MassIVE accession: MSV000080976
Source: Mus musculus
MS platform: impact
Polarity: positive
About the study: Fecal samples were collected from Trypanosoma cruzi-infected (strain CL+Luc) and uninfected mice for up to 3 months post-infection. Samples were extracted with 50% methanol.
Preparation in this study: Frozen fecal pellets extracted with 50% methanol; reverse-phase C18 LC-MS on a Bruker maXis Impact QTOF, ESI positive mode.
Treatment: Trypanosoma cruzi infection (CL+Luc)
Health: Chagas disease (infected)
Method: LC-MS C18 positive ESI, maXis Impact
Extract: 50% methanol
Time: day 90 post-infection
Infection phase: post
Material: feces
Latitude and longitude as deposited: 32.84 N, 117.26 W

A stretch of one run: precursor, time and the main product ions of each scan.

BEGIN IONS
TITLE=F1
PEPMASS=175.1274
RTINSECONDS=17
70.0706 100
71.0728 5
83.0664 4
84.0491 7
84.0859 5
84.9640 7
87.0468 2
88.0778 3
98.0664 8
98.9811 6
101.0136 3
105.0093 3
112.0906 3
113.0753 16
114.0596 4
116.0757 12
116.9896 2
119.0241 4
123.0202 2
130.1025 14
131.0048 4
136.9358 4
149.0166 3
156.9781 2
158.0958 4
159.0809 6
END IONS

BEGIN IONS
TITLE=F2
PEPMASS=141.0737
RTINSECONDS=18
68.0553 6
81.0499 100
82.0558 10
93.0495 15
95.0645 51
96.0722 10
98.9800 2
101.0130 4
121.0442 4
123.0594 14
124.0626 5
137.0347 3
141.0704 9
END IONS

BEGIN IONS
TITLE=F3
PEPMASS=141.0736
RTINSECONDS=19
68.0547 3
81.0496 100
82.0535 4
84.9649 7
93.0496 15
94.0549 4
95.0650 75
96.0703 9
121.0436 9
123.0580 15
131.0216 3
139.0532 5
END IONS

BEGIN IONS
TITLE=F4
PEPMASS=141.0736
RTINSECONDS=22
66.0402 4
68.0548 9
81.0497 86
82.0536 12
93.0492 100
94.0514 6
95.0651 57
96.0671 6
97.0450 3
121.0429 43
122.0463 11
123.0593 14
139.0535 19
END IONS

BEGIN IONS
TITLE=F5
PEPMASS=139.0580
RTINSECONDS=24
66.0395 5
81.0497 8
82.0442 6
92.0284 4
93.0487 100
94.0493 7
95.0650 19
96.0695 3
97.0443 4
110.0388 16
119.0395 24
120.0401 3
121.0433 43
122.0476 3
137.0485 27
END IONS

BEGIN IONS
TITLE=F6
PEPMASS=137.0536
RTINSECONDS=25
82.0447 11
92.0280 14
93.0488 14
94.0449 18
110.0389 72
119.0394 100
120.0252 4
120.0410 6
128.0479 3
END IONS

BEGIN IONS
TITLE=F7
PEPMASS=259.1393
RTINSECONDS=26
84.0494 7
84.0852 100
85.0899 5
110.0744 8
114.0586 15
122.1008 8
125.0731 3
130.0901 6
134.1007 4
142.0544 15
149.0174 3
168.1047 20
169.1054 4
170.0845 10
195.1162 62
196.1163 4
213.1265 50
214.1273 4
END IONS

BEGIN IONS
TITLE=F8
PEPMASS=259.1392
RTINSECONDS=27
84.0504 5
84.0854 100
85.0901 2
110.0741 3
114.0583 9
122.0993 4
129.1057 3
130.0558 3
130.0915 3
131.0222 6
134.0985 5
142.0527 15
149.0347 5
151.1252 3
159.0180 3
168.1055 18
169.1102 2
170.0851 18
178.0897 3
195.1159 39
196.1196 4
213.1270 37
214.1301 4
231.0358 2
END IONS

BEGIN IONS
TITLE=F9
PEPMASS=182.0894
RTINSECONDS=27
77.0436 2
91.0585 100
92.0614 6
95.0533 40
103.0592 5
105.0491 11
107.0532 19
109.0680 5
113.9684 2
118.0689 7
119.0530 69
120.0579 3
123.0482 57
124.0509 3
131.0227 3
136.0796 88
137.0826 6
147.0479 12
149.0321 2
165.0585 4
END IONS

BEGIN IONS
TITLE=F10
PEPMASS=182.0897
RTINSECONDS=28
77.0441 4
91.0589 100
92.0621 5
95.0537 41
96.0570 2
103.0588 4
105.0489 12
107.0532 20
109.0691 3
118.0688 7
119.0531 58
120.0568 4
123.0480 46
136.0797 62
137.0831 4
147.0477 6
END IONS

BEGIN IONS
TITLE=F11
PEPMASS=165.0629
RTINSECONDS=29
77.0449 17
84.9646 8
91.0594 38
94.0455 4
95.0540 100
96.0564 8
103.0584 6
105.0491 41
106.0517 4
107.0512 3
119.0529 32
120.0596 4
120.0861 5
123.0484 32
124.0499 3
147.0492 4
149.0463 3
END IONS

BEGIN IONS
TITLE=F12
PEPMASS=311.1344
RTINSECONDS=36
84.0850 5
91.0575 11
110.0723 7
118.0681 5
119.0535 19
130.0536 5
136.0796 100
137.0842 5
148.0653 6
END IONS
